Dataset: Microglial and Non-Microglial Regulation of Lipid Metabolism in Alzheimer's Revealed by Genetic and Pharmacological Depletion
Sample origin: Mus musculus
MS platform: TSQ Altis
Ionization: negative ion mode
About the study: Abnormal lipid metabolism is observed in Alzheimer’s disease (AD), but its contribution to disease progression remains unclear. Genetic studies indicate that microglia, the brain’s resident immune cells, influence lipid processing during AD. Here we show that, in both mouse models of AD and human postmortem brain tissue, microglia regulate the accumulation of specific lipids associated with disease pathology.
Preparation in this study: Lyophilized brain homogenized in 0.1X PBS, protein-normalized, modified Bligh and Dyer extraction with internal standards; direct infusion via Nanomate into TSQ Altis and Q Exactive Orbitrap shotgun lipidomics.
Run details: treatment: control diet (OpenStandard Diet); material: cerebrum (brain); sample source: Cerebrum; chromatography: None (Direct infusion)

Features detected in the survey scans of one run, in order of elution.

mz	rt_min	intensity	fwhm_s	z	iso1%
974.8	0.13	5.5e4	3	-	-
898.2	0.13	5.1e4	3	-	-
645.3	0.14	8.2e4	9	-	-
605.9	0.14	7.7e4	7	-	-
598.8	0.14	6.5e4	4	-	-
608.0	0.14	6.4e4	8	-	-
917.6	0.14	6.3e4	7	-	-
921.5	0.14	6.0e4	7	-	-
638.2	0.14	6.0e4	7	-	-
570.1	0.14	5.9e4	3	-	-
880.7	0.14	5.5e4	7	-	-
914.5	0.14	4.8e4	5	-	-
960.3	0.14	4.5e4	7	-	-
948.1	0.14	4.0e4	3	-	-
699.6	0.15	1.0e5	3	-	-
580.9	0.15	8.6e4	4	-	-
697.3	0.15	8.4e4	7	-	-
568.0	0.15	8.3e4	6	-	-
656.0	0.15	7.9e4	7	-	-
525.7	0.15	7.5e4	13	-	-
663.7	0.15	6.6e4	5	-	-
998.7	0.15	6.0e4	6	-	-
632.3	0.15	5.7e4	4	-	-
958.4	0.15	5.6e4	6	-	-
938.5	0.15	5.3e4	9	-	-
903.8	0.15	4.7e4	12	-	-
630.7	0.16	9.9e4	6	-	-
802.3	0.16	9.7e4	3	-	-
668.6	0.16	8.8e4	7	-	-
826.3	0.16	8.3e4	3	-	-
719.2	0.16	7.8e4	4	-	-
819.2	0.16	7.8e4	4	-	-
909.4	0.16	7.3e4	11	-	-
665.4	0.16	6.9e4	4	-	-
980.2	0.16	6.7e4	4	-	-
931.8	0.16	6.4e4	6	-	-
996.6	0.16	6.2e4	4	-	-
623.1	0.16	6.0e4	6	-	-
596.5	0.16	6.0e4	3	-	-
587.8	0.16	5.9e4	6	-	-
936.5	0.16	5.8e4	6	-	-
929.8	0.16	5.5e4	5	-	-
934.7	0.16	5.2e4	11	-	-
934.0	0.16	4.6e4	4	-	-
917.3	0.16	4.4e4	11	-	-
518.8	0.17	1.2e5	8	-	-
868.8	0.17	1.2e5	5	-	-
688.6	0.17	1.0e5	13	-	-
757.4	0.17	9.1e4	4	-	-
827.3	0.17	9.0e4	4	-	-
785.4	0.17	8.8e4	8	-	-
635.4	0.17	7.8e4	9	-	-
920.1	0.17	7.6e4	5	-	-
801.7	0.17	7.5e4	5	-	-
893.7	0.17	6.8e4	6	-	-
590.8	0.17	6.8e4	9	-	-
995.6	0.17	6.1e4	3	-	-
898.7	0.17	6.0e4	3	-	-
981.7	0.17	5.3e4	6	-	-
589.6	0.17	5.3e4	11	-	-
531.4	0.17	4.8e4	2	-	-
510.1	0.17	4.7e4	6	-	-
508.8	0.17	4.1e4	4	-	-
707.8	0.18	9.8e4	8	-	-
647.3	0.18	9.0e4	11	-	-
695.4	0.18	8.8e4	14	-	-
690.0	0.18	8.2e4	9	-	-
606.8	0.18	7.8e4	9	-	-
712.2	0.18	7.7e4	5	-	-
627.1	0.18	6.8e4	4	-	-
941.8	0.18	6.5e4	3	-	-
839.4	0.18	6.2e4	6	-	-
927.3	0.18	5.2e4	3	-	-
907.6	0.18	4.5e4	11	-	-
696.7	0.18	9.2e4	17	-	-
877.6	0.18	9.2e4	8	-	-
674.2	0.18	8.2e4	14	-	-
680.8	0.18	8.1e4	6	-	-
930.8	0.18	7.3e4	7	-	-
823.2	0.18	6.9e4	6	-	-
704.4	0.18	6.7e4	9	-	-
992.8	0.18	6.6e4	4	-	-
970.1	0.18	6.6e4	3	-	-
667.4	0.18	6.4e4	3	-	-
740.8	0.18	5.8e4	5	-	-
955.9	0.18	5.7e4	8	-	-
801.2	0.18	5.7e4	4	-	-
992.0	0.18	5.6e4	7	-	-
609.3	0.18	5.6e4	6	-	-
644.9	0.18	5.4e4	4	-	-
652.4	0.18	4.8e4	9	-	-
979.8	0.18	4.7e4	6	-	-
939.7	0.18	4.3e4	4	-	-
657.2	0.19	1.3e5	8	-	-
798.8	0.19	1.1e5	7	-	-
692.8	0.19	8.7e4	2	-	-
642.6	0.19	8.4e4	8	-	-
654.3	0.19	7.4e4	6	-	-
622.3	0.19	7.3e4	4	-	-
624.1	0.19	6.8e4	4	-	-
618.7	0.19	6.7e4	15	-	-
963.5	0.19	6.4e4	8	-	-
505.5	0.19	6.3e4	5	-	-
938.0	0.19	6.0e4	3	-	-
904.7	0.19	5.9e4	9	-	-
953.4	0.19	5.6e4	4	-	-
984.2	0.19	4.9e4	11	-	-
959.5	0.19	4.9e4	9	-	-
766.1	0.20	2.0e5	3	-	-
850.8	0.20	1.1e5	2	-	-
830.7	0.20	1.1e5	8	-	-
713.6	0.20	9.7e4	9	-	-
733.9	0.20	9.3e4	5	-	-
803.1	0.20	7.9e4	9	-	-
901.8	0.20	7.8e4	9	1	82
625.7	0.20	7.7e4	21	-	-
829.5	0.20	7.2e4	12	-	-
963.2	0.20	7.2e4	6	1	94
664.1	0.20	6.9e4	6	-	-
641.2	0.20	6.3e4	4	-	-
967.5	0.20	6.3e4	6	-	-
912.4	0.20	6.2e4	4	1	77
785.2	0.20	5.9e4	5	-	-
957.6	0.20	5.8e4	6	-	-
949.3	0.20	5.3e4	3	-	-
976.0	0.20	5.0e4	12	-	-
617.9	0.20	4.8e4	5	-	-
631.1	0.20	4.6e4	5	-	-
803.9	0.21	1.2e5	2	-	-
732.8	0.21	1.1e5	8	-	-
725.1	0.21	1.1e5	9	-	-
872.7	0.21	9.7e4	7	-	-
860.1	0.21	9.0e4	3	-	-
925.6	0.21	7.5e4	4	-	-
946.3	0.21	7.2e4	4	-	-
676.8	0.21	7.2e4	8	-	-
997.7	0.21	7.1e4	2	-	-
987.3	0.21	6.9e4	6	-	-
698.2	0.21	6.7e4	7	-	-
602.1	0.21	6.5e4	4	-	-
786.1	0.21	6.4e4	4	-	-
905.4	0.21	6.3e4	5	-	-
895.9	0.21	5.9e4	7	1	88
973.5	0.21	5.4e4	10	-	-
950.2	0.21	5.2e4	9	-	-
929.1	0.21	4.9e4	7	-	-
965.7	0.21	4.6e4	7	-	-
951.8	0.21	3.4e4	5	-	-
739.5	0.22	1.1e5	6	-	-
632.8	0.22	8.0e4	11	-	-
973.2	0.22	7.9e4	6	-	-
980.6	0.22	7.4e4	5	-	-
642.1	0.22	6.5e4	3	-	-
620.4	0.22	6.0e4	5	-	-
915.6	0.22	5.4e4	6	-	-
500.9	0.23	1.5e5	13	-	-
866.6	0.23	1.2e5	11	-	-
634.8	0.23	9.3e4	4	-	-
758.0	0.23	9.1e4	6	-	-
586.9	0.23	9.1e4	8	-	-
909.0	0.23	7.7e4	6	-	-
977.6	0.23	7.5e4	13	1	95
882.2	0.23	7.5e4	2	-	-
712.7	0.23	7.3e4	13	-	-
943.9	0.23	6.7e4	11	-	-
593.1	0.23	6.7e4	7	-	-
940.5	0.23	6.5e4	6	-	-
924.4	0.23	6.3e4	6	-	-
943.2	0.23	6.1e4	6	-	-
713.1	0.23	1.1e5	6	-	-
755.0	0.23	9.9e4	3	-	-
911.0	0.23	8.8e4	4	-	-
894.7	0.23	8.4e4	8	-	-
918.7	0.23	8.3e4	3	-	-
706.6	0.23	8.2e4	2	-	-
831.3	0.23	8.1e4	2	-	-
689.0	0.23	7.9e4	5	-	-
585.8	0.23	7.3e4	13	-	-
732.2	0.23	7.1e4	16	-	-
820.0	0.23	6.9e4	4	-	-
617.5	0.23	6.8e4	4	-	-
731.3	0.23	6.5e4	3	-	-
985.0	0.23	5.9e4	12	1	83
933.3	0.23	5.8e4	5	-	-
881.1	0.23	5.7e4	4	-	-
994.6	0.23	5.6e4	8	-	-
952.0	0.23	5.1e4	5	-	-
988.0	0.23	4.9e4	8	-	-
991.3	0.23	4.9e4	6	-	-
511.9	0.23	4.7e4	8	-	-
793.9	0.24	1.3e5	5	-	-
800.8	0.24	1.1e5	8	-	-
870.6	0.24	8.4e4	3	-	-
664.7	0.24	8.0e4	12	-	-
694.1	0.24	7.5e4	5	-	-
876.2	0.24	7.4e4	6	-	-
610.1	0.24	6.9e4	4	-	-
611.9	0.24	6.8e4	4	-	-
992.5	0.24	6.5e4	3	-	-
974.1	0.24	6.5e4	4	1	77
